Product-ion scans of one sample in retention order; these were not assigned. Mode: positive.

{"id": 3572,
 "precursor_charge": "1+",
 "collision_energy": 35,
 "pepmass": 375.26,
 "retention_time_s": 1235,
 "mass_to_charge": [106.97, 162.87, 168.11, 222.98, 223.98, 273.24, 274.13, 329.26, 330.01, 342.26, 343.30, 357.35],
 "I": [0.04, 0.72, 0.06, 0.03, 0.06, 0.53, 1.00, 0.06, 0.10, 0.05, 0.07, 0.04]}

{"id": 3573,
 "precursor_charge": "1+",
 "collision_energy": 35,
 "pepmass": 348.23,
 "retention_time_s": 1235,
 "mass_to_charge": [107.01, 162.89, 225.00, 228.27, 243.19, 256.29, 257.05, 274.49, 275.12, 285.11, 329.44, 330.75],
 "I": [0.14, 0.37, 0.04, 0.03, 0.04, 0.07, 0.25, 0.12, 0.21, 0.05, 0.09, 1.00]}

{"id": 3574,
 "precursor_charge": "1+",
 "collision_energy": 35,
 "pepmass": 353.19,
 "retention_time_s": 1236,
 "mass_to_charge": [185.12, 296.18, 297.19, 308.29, 311.29, 329.04, 335.24],
 "I": [0.43, 0.25, 1.00, 0.05, 0.07, 0.09, 0.10]}

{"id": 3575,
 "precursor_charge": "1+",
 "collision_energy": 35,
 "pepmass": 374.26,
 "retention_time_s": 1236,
 "mass_to_charge": [107.03, 162.87, 167.10, 222.84, 271.99, 273.06, 328.26, 329.10, 330.26, 341.19, 342.26, 355.19, 356.24, 357.27, 364.67],
 "I": [0.05, 0.57, 0.03, 0.04, 0.26, 1.00, 0.04, 0.10, 0.07, 0.08, 0.11, 0.04, 0.12, 0.05, 0.04]}

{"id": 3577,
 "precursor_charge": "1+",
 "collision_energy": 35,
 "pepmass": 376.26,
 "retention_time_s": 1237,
 "mass_to_charge": [162.88, 163.93, 223.92, 224.97, 273.44, 274.08, 275.05, 329.79, 330.96, 342.34, 343.21, 344.26, 345.31, 357.30, 358.36, 359.29],
 "I": [0.79, 0.07, 0.05, 0.06, 0.18, 0.56, 1.00, 0.12, 0.09, 0.03, 0.08, 0.11, 0.04, 0.08, 0.15, 0.04]}

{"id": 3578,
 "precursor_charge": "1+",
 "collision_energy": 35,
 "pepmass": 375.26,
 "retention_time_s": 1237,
 "mass_to_charge": [162.83, 168.11, 223.91, 273.14, 273.99, 329.26, 330.08, 342.16, 343.26, 357.10],
 "I": [0.73, 0.05, 0.06, 0.37, 1.00, 0.06, 0.10, 0.07, 0.09, 0.11]}

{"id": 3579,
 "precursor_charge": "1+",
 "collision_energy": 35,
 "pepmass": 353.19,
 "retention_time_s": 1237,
 "mass_to_charge": [185.20, 296.20, 297.21, 308.27, 311.26, 329.05, 330.07, 335.22],
 "I": [0.40, 0.22, 1.00, 0.07, 0.09, 0.11, 0.03, 0.14]}

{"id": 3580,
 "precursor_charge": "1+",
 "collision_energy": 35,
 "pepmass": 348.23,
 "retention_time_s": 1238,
 "mass_to_charge": [107.09, 162.91, 224.22, 225.18, 239.19, 256.43, 257.07, 274.35, 275.14, 285.29, 303.28, 313.13, 329.81, 330.78],
 "I": [0.11, 0.29, 0.04, 0.04, 0.07, 0.16, 0.48, 0.07, 0.22, 0.03, 0.03, 0.04, 0.16, 1.00]}

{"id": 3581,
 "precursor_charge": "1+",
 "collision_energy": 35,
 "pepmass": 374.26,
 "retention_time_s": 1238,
 "mass_to_charge": [107.06, 162.97, 222.60, 272.01, 272.99, 286.32, 327.46, 328.31, 328.97, 330.25, 336.50, 338.31, 341.19, 342.25, 351.12, 355.36, 356.12, 357.31, 358.08, 364.87],
 "I": [0.05, 0.63, 0.08, 0.19, 1.00, 0.03, 0.04, 0.07, 0.16, 0.08, 0.03, 0.03, 0.21, 0.24, 0.04, 0.04, 0.25, 0.10, 0.04, 0.10]}

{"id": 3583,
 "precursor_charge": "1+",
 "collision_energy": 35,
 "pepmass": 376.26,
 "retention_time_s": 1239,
 "mass_to_charge": [162.92, 163.94, 169.12, 223.84, 224.87, 272.29, 273.29, 274.24, 275.06, 308.13, 312.17, 313.04, 329.20, 330.12, 331.13, 332.12, 333.10, 342.26, 343.27, 344.22, 345.28, 356.42, 357.31, 358.35, 359.15, 360.54, 366.42, 367.51],
 "I": [0.92, 0.05, 0.07, 0.05, 0.06, 0.03, 0.14, 1.00, 0.95, 0.05, 0.05, 0.04, 0.07, 0.10, 0.18, 0.04, 0.04, 0.12, 0.22, 0.25, 0.08, 0.05, 0.19, 0.26, 0.15, 0.05, 0.07, 0.06]}

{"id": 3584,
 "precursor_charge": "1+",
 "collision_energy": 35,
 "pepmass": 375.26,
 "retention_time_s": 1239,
 "mass_to_charge": [107.09, 162.34, 162.97, 167.91, 223.87, 238.26, 272.48, 273.27, 274.13, 286.11, 329.32, 330.22, 339.17, 342.21, 343.16, 352.68, 356.68, 357.31, 358.53, 365.52],
 "I": [0.04, 0.11, 0.52, 0.06, 0.07, 0.03, 0.08, 0.36, 1.00, 0.04, 0.09, 0.12, 0.06, 0.19, 0.25, 0.03, 0.05, 0.21, 0.05, 0.08]}

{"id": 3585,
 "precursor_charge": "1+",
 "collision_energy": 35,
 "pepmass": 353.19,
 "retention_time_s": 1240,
 "mass_to_charge": [185.21, 246.26, 279.04, 296.22, 297.24, 307.21, 308.19, 309.22, 311.30, 312.37, 317.27, 329.00, 330.20, 335.05, 336.32, 344.01],
 "I": [0.45, 0.03, 0.05, 0.24, 1.00, 0.08, 0.17, 0.03, 0.21, 0.05, 0.04, 0.29, 0.07, 0.38, 0.05, 0.05]}

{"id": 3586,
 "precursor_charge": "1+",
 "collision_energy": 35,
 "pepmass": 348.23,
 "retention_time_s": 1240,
 "mass_to_charge": [107.08, 163.03, 224.19, 239.14, 242.93, 257.01, 274.22, 275.12, 285.18, 303.32, 313.16, 316.05, 329.96, 330.74],
 "I": [0.05, 0.09, 0.04, 0.08, 0.04, 1.00, 0.05, 0.08, 0.06, 0.06, 0.03, 0.04, 0.07, 0.66]}

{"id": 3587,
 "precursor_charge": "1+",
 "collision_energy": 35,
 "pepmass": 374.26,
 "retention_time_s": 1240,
 "mass_to_charge": [162.82, 174.03, 207.26, 213.26, 272.22, 273.18, 285.19, 287.34, 291.89, 293.14, 311.09, 312.32, 327.31, 328.30, 329.12, 330.29, 332.72, 337.96, 341.12, 342.19, 343.33, 350.51, 352.00, 356.18, 357.14, 358.04, 364.91, 365.75],
 "I": [0.42, 0.08, 0.05, 0.05, 0.23, 0.71, 0.09, 0.09, 0.06, 0.08, 0.21, 0.06, 0.05, 0.06, 0.26, 0.23, 0.06, 0.30, 0.47, 0.53, 0.05, 0.07, 0.09, 1.00, 0.09, 0.13, 0.19, 0.09]}

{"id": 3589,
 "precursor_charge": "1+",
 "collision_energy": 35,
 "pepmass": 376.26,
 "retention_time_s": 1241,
 "mass_to_charge": [162.17, 162.97, 169.21, 272.90, 274.10, 275.10, 287.24, 308.16, 313.17, 314.17, 329.36, 330.15, 331.09, 332.42, 339.13, 340.16, 341.14, 342.23, 343.21, 344.23, 345.18, 357.24, 358.25, 359.19, 360.09, 360.98, 365.95, 366.93],
 "I": [0.09, 0.60, 0.07, 0.19, 0.65, 1.00, 0.07, 0.08, 0.17, 0.08, 0.14, 0.18, 0.28, 0.11, 0.08, 0.11, 0.10, 0.14, 0.39, 0.34, 0.17, 0.40, 0.41, 0.32, 0.11, 0.10, 0.12, 0.11]}

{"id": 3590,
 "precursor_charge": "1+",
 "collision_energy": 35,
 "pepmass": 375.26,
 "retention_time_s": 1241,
 "mass_to_charge": [162.92, 167.96, 199.26, 207.24, 224.05, 273.39, 274.18, 286.16, 287.27, 310.79, 312.09, 313.26, 314.37, 315.30, 317.04, 329.15, 330.15, 331.32, 339.17, 342.26, 343.21, 352.01, 356.77, 357.39, 358.40, 359.18, 365.84, 366.87],
 "I": [0.80, 0.09, 0.08, 0.08, 0.08, 0.42, 1.00, 0.17, 0.16, 0.08, 0.09, 0.10, 0.10, 0.10, 0.10, 0.27, 0.39, 0.16, 0.21, 0.49, 0.49, 0.08, 0.33, 0.98, 0.27, 0.26, 0.34, 0.10]}

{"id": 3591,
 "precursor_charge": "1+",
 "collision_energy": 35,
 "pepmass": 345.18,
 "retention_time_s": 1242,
 "mass_to_charge": [238.11, 255.51, 256.13, 273.04, 302.27, 328.42, 329.17, 329.81],
 "I": [0.09, 0.47, 1.00, 0.04, 0.04, 0.07, 0.14, 0.45]}

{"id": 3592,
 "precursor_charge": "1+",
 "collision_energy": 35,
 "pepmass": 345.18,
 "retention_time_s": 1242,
 "mass_to_charge": [237.15, 254.89, 327.68, 328.36, 328.98],
 "I": [0.06, 1.00, 0.04, 0.16, 0.20]}

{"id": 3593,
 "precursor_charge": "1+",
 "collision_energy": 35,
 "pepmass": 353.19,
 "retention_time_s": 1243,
 "mass_to_charge": [185.13, 186.23, 234.08, 245.76, 246.48, 247.26, 265.28, 279.14, 296.21, 297.31, 307.44, 308.20, 309.27, 311.30, 312.35, 317.22, 321.14, 328.49, 329.18, 330.15, 334.58, 335.20, 336.31, 343.98],
 "I": [0.20, 0.04, 0.04, 0.03, 0.05, 0.05, 0.05, 0.07, 0.07, 0.34, 0.06, 0.31, 0.05, 0.30, 0.13, 0.18, 0.04, 0.07, 0.33, 0.17, 0.12, 1.00, 0.03, 0.12]}

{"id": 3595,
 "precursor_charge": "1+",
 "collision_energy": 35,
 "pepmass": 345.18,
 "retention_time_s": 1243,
 "mass_to_charge": [237.14, 238.17, 255.00, 256.02, 257.07, 273.18, 301.21, 327.99, 328.77, 329.80],
 "I": [0.05, 0.07, 0.97, 1.00, 0.06, 0.04, 0.03, 0.06, 0.44, 0.47]}

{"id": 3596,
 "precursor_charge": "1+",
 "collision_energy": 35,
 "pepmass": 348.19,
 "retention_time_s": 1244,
 "mass_to_charge": [239.17, 242.97, 255.33, 256.25, 257.05, 274.04, 285.23, 303.15, 329.22, 330.60],
 "I": [0.09, 0.07, 0.04, 0.26, 1.00, 0.04, 0.03, 0.04, 0.05, 0.52]}

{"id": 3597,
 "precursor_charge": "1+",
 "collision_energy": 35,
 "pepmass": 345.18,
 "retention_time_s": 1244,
 "mass_to_charge": [237.11, 254.10, 255.14, 283.19, 327.58, 328.64],
 "I": [0.07, 0.09, 1.00, 0.03, 0.04, 0.42]}

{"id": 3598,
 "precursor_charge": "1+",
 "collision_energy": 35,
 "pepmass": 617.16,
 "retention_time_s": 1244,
 "mass_to_charge": [255.16, 256.17, 257.13, 258.17, 259.12, 260.14, 261.17, 437.26, 438.23, 439.20, 440.22, 600.27, 601.42],
 "I": [0.15, 0.45, 1.00, 0.80, 0.53, 0.14, 0.10, 0.08, 0.14, 0.09, 0.04, 0.03, 0.05]}

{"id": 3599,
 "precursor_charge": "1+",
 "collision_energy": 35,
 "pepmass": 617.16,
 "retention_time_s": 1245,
 "mass_to_charge": [255.14, 256.14, 257.14, 258.21, 259.21, 260.20, 261.24, 436.23, 437.24, 438.20, 439.18, 599.42, 600.30],
 "I": [0.33, 0.64, 1.00, 0.55, 0.34, 0.16, 0.08, 0.09, 0.11, 0.07, 0.05, 0.03, 0.05]}

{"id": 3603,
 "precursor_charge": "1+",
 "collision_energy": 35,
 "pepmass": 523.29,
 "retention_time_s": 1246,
 "mass_to_charge": [200.11, 201.28, 202.33, 203.29, 216.16, 217.21, 218.23, 435.31, 436.40, 437.52, 453.48, 454.32, 461.46, 463.36, 471.41, 472.27, 479.40, 480.38, 481.41, 489.51, 490.23, 492.24, 493.30, 505.60, 506.45, 507.24, 508.48, 516.27],
 "I": [0.20, 0.14, 0.09, 0.06, 0.08, 0.16, 0.10, 0.07, 0.21, 0.06, 0.17, 0.50, 0.07, 0.07, 0.18, 0.40, 0.48, 1.00, 0.34, 0.06, 0.06, 0.11, 0.13, 0.07, 0.28, 0.77, 0.13, 0.10]}

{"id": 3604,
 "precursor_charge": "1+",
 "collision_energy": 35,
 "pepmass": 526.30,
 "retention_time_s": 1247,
 "mass_to_charge": [200.27, 201.23, 202.25, 216.40, 217.23, 218.24, 219.25, 234.16, 297.16, 419.31, 436.53, 437.19, 438.34, 454.39, 455.13, 463.30, 472.96, 480.53, 481.31, 482.33, 490.26, 491.08, 493.14, 494.29, 507.35, 508.26, 509.30, 516.91],
 "I": [0.10, 0.14, 0.14, 0.10, 0.10, 0.12, 0.11, 0.05, 0.05, 0.05, 0.08, 0.23, 0.07, 0.13, 0.47, 0.14, 0.70, 0.41, 0.91, 0.30, 0.15, 0.09, 0.08, 0.16, 0.28, 1.00, 0.09, 0.14]}

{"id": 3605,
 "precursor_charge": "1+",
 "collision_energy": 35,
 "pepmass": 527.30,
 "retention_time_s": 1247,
 "mass_to_charge": [200.19, 201.18, 202.21, 203.29, 217.14, 218.18, 219.20, 372.99, 404.07, 438.29, 451.32, 455.35, 456.18, 464.39, 473.17, 474.21, 481.52, 482.38, 483.40, 491.64, 494.32, 495.33, 508.46, 509.26, 510.23, 510.96, 517.66, 518.53],
 "I": [0.04, 0.07, 0.18, 0.05, 0.05, 0.15, 0.10, 0.07, 0.05, 0.12, 0.04, 0.12, 0.51, 0.09, 0.07, 0.45, 0.29, 1.00, 0.32, 0.10, 0.06, 0.14, 0.24, 0.75, 0.06, 0.05, 0.05, 0.05]}

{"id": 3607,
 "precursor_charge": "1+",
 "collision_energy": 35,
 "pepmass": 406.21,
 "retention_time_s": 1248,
 "mass_to_charge": [131.16, 175.18, 176.18, 191.14, 192.20, 193.18, 194.11, 209.18, 387.26, 388.28],
 "I": [0.05, 0.07, 0.06, 0.04, 0.05, 0.12, 0.08, 1.00, 0.04, 0.05]}

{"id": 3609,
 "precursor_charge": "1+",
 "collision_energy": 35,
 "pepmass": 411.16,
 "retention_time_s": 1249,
 "mass_to_charge": [201.11, 203.12, 231.18, 233.25, 350.98, 365.20, 366.33, 378.02, 379.13, 392.31, 393.27],
 "I": [0.20, 1.00, 0.12, 0.06, 0.03, 0.12, 0.11, 0.04, 0.06, 0.05, 0.15]}

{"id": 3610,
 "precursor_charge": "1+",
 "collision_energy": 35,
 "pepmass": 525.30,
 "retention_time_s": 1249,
 "mass_to_charge": [184.39, 202.17, 203.24, 217.19, 218.16, 237.23, 375.25, 382.19, 437.81, 438.51, 455.41, 456.14, 464.28, 465.27, 474.02, 481.30, 482.33, 483.22, 492.38, 493.93, 494.56, 495.37, 504.51, 508.39, 509.20, 510.25, 516.64, 517.76],
 "I": [0.07, 0.13, 0.08, 0.12, 0.13, 0.06, 0.10, 0.07, 0.12, 0.10, 0.14, 0.38, 0.10, 0.09, 0.41, 0.26, 1.00, 0.29, 0.11, 0.16, 0.09, 0.31, 0.06, 0.17, 0.90, 0.29, 0.06, 0.12]}

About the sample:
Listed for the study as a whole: Medicago truncatula, blank sample
MS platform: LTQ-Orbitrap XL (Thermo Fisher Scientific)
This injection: tissue: shoot; organism: Medicago truncatula; cultivar: Jemalong A17; treatment: 13C-labeled
Project: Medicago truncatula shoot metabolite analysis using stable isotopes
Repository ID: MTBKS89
